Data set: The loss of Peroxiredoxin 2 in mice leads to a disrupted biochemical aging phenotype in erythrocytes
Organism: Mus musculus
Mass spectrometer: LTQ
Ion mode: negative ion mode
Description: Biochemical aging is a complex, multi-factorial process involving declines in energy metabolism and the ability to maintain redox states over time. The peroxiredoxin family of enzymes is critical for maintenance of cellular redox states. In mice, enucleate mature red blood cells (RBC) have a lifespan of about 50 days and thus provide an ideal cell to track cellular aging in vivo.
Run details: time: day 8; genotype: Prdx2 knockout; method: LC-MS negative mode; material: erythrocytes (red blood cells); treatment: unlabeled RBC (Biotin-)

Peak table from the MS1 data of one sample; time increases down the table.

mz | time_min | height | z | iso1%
665.8 | 5.67 | 6.7e3 | - | -
894.4 | 5.67 | 3.5e3 | - | -
860.9 | 5.68 | 1.3e4 | - | -
398.9 | 5.68 | 1.2e4 | - | -
862.1 | 5.68 | 1.2e4 | - | -
374.8 | 5.68 | 8.1e3 | - | -
348.5 | 5.68 | 7.4e3 | - | -
677.6 | 5.68 | 6.9e3 | - | -
201.2 | 5.68 | 6.7e3 | - | -
412.9 | 5.68 | 5.7e3 | - | -
676.1 | 5.68 | 5.4e3 | - | -
280.5 | 5.68 | 5.0e3 | - | -
564.6 | 5.68 | 4.5e3 | - | -
361.5 | 5.68 | 3.9e3 | - | -
449.5 | 5.68 | 2.7e3 | - | -
805.8 | 5.68 | 1.3e4 | - | -
691.6 | 5.68 | 1.2e4 | - | -
228.5 | 5.68 | 9.3e3 | - | -
595.3 | 5.68 | 8.8e3 | - | -
144.3 | 5.68 | 8.1e3 | - | -
352.4 | 5.68 | 7.7e3 | - | -
408.4 | 5.68 | 7.3e3 | - | -
261.3 | 5.68 | 6.7e3 | - | -
777.3 | 5.68 | 6.2e3 | - | -
391.1 | 5.68 | 5.7e3 | - | -
410.7 | 5.68 | 4.9e3 | - | -
465.6 | 5.68 | 4.0e3 | - | -
440.5 | 5.68 | 3.8e3 | - | -
826.6 | 5.68 | 3.6e3 | - | -
196.1 | 5.68 | 3.4e3 | - | -
302.1 | 5.68 | 2.4e3 | - | -
441.4 | 5.69 | 1.1e4 | - | -
636.1 | 5.69 | 8.0e3 | - | -
816.2 | 5.69 | 8.0e3 | - | -
442.5 | 5.69 | 6.4e3 | - | -
439.3 | 5.69 | 6.0e3 | - | -
341.3 | 5.69 | 5.7e3 | - | -
906.1 | 5.69 | 5.0e3 | - | -
710.1 | 5.69 | 4.9e3 | - | -
889.8 | 5.69 | 4.6e3 | - | -
266.7 | 5.69 | 4.4e3 | - | -
749.7 | 5.69 | 4.2e3 | - | -
736.9 | 5.69 | 3.9e3 | - | -
480.5 | 5.69 | 3.6e3 | - | -
392.7 | 5.70 | 1.4e4 | - | -
694.7 | 5.70 | 8.1e3 | - | -
211.1 | 5.70 | 7.4e3 | - | -
463.9 | 5.70 | 7.0e3 | - | -
370.6 | 5.70 | 4.2e3 | - | -
826.3 | 5.70 | 4.0e3 | - | -
610.7 | 5.70 | 3.7e3 | - | -
263.3 | 5.70 | 3.6e3 | - | -
814.5 | 5.70 | 3.3e3 | - | -
457.4 | 5.70 | 3.3e3 | - | -
508.5 | 5.70 | 3.2e3 | - | -
273.1 | 5.70 | 2.6e3 | - | -
844.3 | 5.70 | 1.1e4 | - | -
513.4 | 5.70 | 9.5e3 | - | -
469.4 | 5.70 | 7.1e3 | - | -
827.7 | 5.70 | 6.5e3 | - | -
422.5 | 5.70 | 5.8e3 | - | -
707.7 | 5.70 | 4.9e3 | - | -
451.4 | 5.70 | 4.5e3 | - | -
294.3 | 5.70 | 4.4e3 | - | -
208.3 | 5.70 | 2.5e3 | - | -
533.8 | 5.70 | 2.4e3 | - | -
690.6 | 5.71 | 7.1e3 | - | -
374.3 | 5.71 | 5.7e3 | - | -
375.4 | 5.71 | 5.6e3 | - | -
483.0 | 5.71 | 5.5e3 | - | -
838.1 | 5.71 | 5.3e3 | - | -
380.4 | 5.71 | 4.4e3 | - | -
625.5 | 5.71 | 2.6e3 | - | -
608.4 | 5.71 | 2.6e3 | - | -
507.5 | 5.72 | 8.2e3 | - | -
373.4 | 5.72 | 7.7e3 | - | -
520.5 | 5.72 | 6.8e3 | - | -
455.5 | 5.72 | 3.9e3 | - | -
337.4 | 5.72 | 3.0e3 | - | -
265.3 | 5.72 | 2.7e3 | - | -
292.3 | 5.72 | 2.7e3 | - | -
433.6 | 5.72 | 2.6e3 | - | -
787.8 | 5.72 | 2.4e3 | - | -
423.4 | 5.72 | 1.3e4 | - | -
856.0 | 5.72 | 1.0e4 | - | -
502.4 | 5.72 | 7.4e3 | - | -
369.4 | 5.72 | 6.5e3 | - | -
471.5 | 5.72 | 5.0e3 | - | -
859.6 | 5.73 | 1.4e4 | - | -
862.4 | 5.73 | 1.3e4 | - | -
776.9 | 5.73 | 1.2e4 | 1 | 41
477.6 | 5.73 | 9.5e3 | - | -
882.7 | 5.73 | 9.0e3 | - | -
326.4 | 5.73 | 8.4e3 | - | -
880.8 | 5.73 | 5.7e3 | - | -
902.8 | 5.73 | 5.0e3 | - | -
564.7 | 5.73 | 4.4e3 | - | -
908.1 | 5.73 | 4.2e3 | - | -
700.5 | 5.73 | 4.1e3 | - | -
865.3 | 5.73 | 2.2e3 | - | -
677.9 | 5.74 | 1.4e4 | - | -
888.1 | 5.74 | 1.2e4 | - | -
375.2 | 5.74 | 5.5e3 | - | -
589.8 | 5.74 | 4.8e3 | - | -
675.1 | 5.74 | 4.8e3 | - | -
732.6 | 5.74 | 4.5e3 | - | -
503.6 | 5.74 | 4.1e3 | - | -
724.8 | 5.74 | 3.0e3 | - | -
467.2 | 5.74 | 2.0e3 | - | -
888.9 | 5.74 | 1.2e4 | - | -
480.3 | 5.74 | 1.1e4 | - | -
881.4 | 5.74 | 1.0e4 | - | -
257.2 | 5.74 | 7.3e3 | - | -
578.2 | 5.74 | 5.8e3 | - | -
504.6 | 5.74 | 4.8e3 | - | -
217.1 | 5.74 | 3.5e3 | - | -
856.3 | 5.75 | 1.3e4 | - | -
692.3 | 5.75 | 1.2e4 | 1 | 67
645.7 | 5.75 | 1.1e4 | - | -
627.3 | 5.75 | 1.1e4 | - | -
687.5 | 5.75 | 6.9e3 | 1 | 63
708.9 | 5.75 | 6.5e3 | - | -
425.3 | 5.75 | 5.2e3 | - | -
315.3 | 5.75 | 4.6e3 | - | -
340.3 | 5.75 | 4.3e3 | - | -
591.7 | 5.75 | 4.1e3 | - | -
410.3 | 5.75 | 3.9e3 | - | -
658.7 | 5.75 | 3.1e3 | - | -
798.4 | 5.75 | 3.1e3 | - | -
187.2 | 5.76 | 1.2e4 | - | -
695.7 | 5.76 | 8.0e3 | - | -
722.2 | 5.76 | 7.8e3 | - | -
460.4 | 5.76 | 7.0e3 | - | -
679.9 | 5.76 | 6.5e3 | - | -
796.3 | 5.76 | 6.1e3 | - | -
511.9 | 5.76 | 5.4e3 | - | -
632.8 | 5.76 | 4.3e3 | - | -
710.6 | 5.76 | 4.3e3 | - | -
707.3 | 5.76 | 4.2e3 | - | -
624.8 | 5.76 | 4.2e3 | - | -
498.9 | 5.76 | 3.6e3 | - | -
815.6 | 5.76 | 3.2e3 | - | -
853.5 | 5.76 | 3.1e3 | - | -
629.4 | 5.76 | 3.0e3 | - | -
556.0 | 5.76 | 2.9e3 | - | -
508.1 | 5.77 | 8.8e3 | - | -
592.7 | 5.77 | 8.7e3 | - | -
521.6 | 5.77 | 8.1e3 | 1 | 34
554.2 | 5.77 | 6.9e3 | - | -
863.5 | 5.77 | 6.5e3 | - | -
358.5 | 5.77 | 6.3e3 | - | -
639.7 | 5.77 | 6.1e3 | - | -
564.3 | 5.77 | 5.7e3 | - | -
802.4 | 5.77 | 5.0e3 | - | -
192.2 | 5.77 | 3.6e3 | - | -
437.3 | 5.77 | 3.5e3 | - | -
685.3 | 5.77 | 3.4e3 | - | -
871.2 | 5.77 | 1.2e4 | 1 | 74
595.9 | 5.77 | 9.6e3 | - | -
829.3 | 5.77 | 8.4e3 | - | -
360.5 | 5.77 | 6.0e3 | - | -
216.3 | 5.77 | 4.6e3 | - | -
675.6 | 5.77 | 4.2e3 | - | -
142.3 | 5.77 | 3.8e3 | - | -
840.1 | 5.77 | 3.7e3 | - | -
895.3 | 5.77 | 3.4e3 | - | -
682.9 | 5.77 | 3.4e3 | - | -
385.4 | 5.77 | 3.0e3 | - | -
805.3 | 5.78 | 1.3e4 | - | -
444.3 | 5.78 | 9.6e3 | - | -
795.7 | 5.78 | 7.3e3 | - | -
823.1 | 5.78 | 7.0e3 | - | -
890.1 | 5.78 | 6.7e3 | - | -
642.0 | 5.78 | 6.4e3 | - | -
237.2 | 5.78 | 4.9e3 | - | -
839.1 | 5.78 | 4.0e3 | - | -
235.3 | 5.78 | 4.0e3 | - | -
704.4 | 5.78 | 3.7e3 | - | -
224.2 | 5.78 | 3.7e3 | - | -
893.3 | 5.78 | 3.4e3 | - | -
733.5 | 5.78 | 3.4e3 | 1 | 70
392.6 | 5.79 | 1.1e4 | - | -
628.3 | 5.79 | 9.3e3 | - | -
676.7 | 5.79 | 8.7e3 | - | -
497.4 | 5.79 | 8.4e3 | - | -
498.1 | 5.79 | 6.6e3 | - | -
679.6 | 5.79 | 6.2e3 | - | -
879.7 | 5.79 | 5.7e3 | - | -
905.6 | 5.79 | 4.6e3 | - | -
850.3 | 5.79 | 3.8e3 | - | -
751.5 | 5.79 | 3.2e3 | - | -
543.2 | 5.79 | 2.4e3 | - | -
329.3 | 5.79 | 1.4e4 | - | -
299.4 | 5.79 | 1.2e4 | - | -
644.6 | 5.79 | 1.1e4 | - | -
829.8 | 5.79 | 8.6e3 | - | -
399.1 | 5.79 | 6.9e3 | - | -
903.5 | 5.79 | 5.9e3 | - | -
314.3 | 5.79 | 5.7e3 | - | -
268.5 | 5.79 | 4.9e3 | - | -
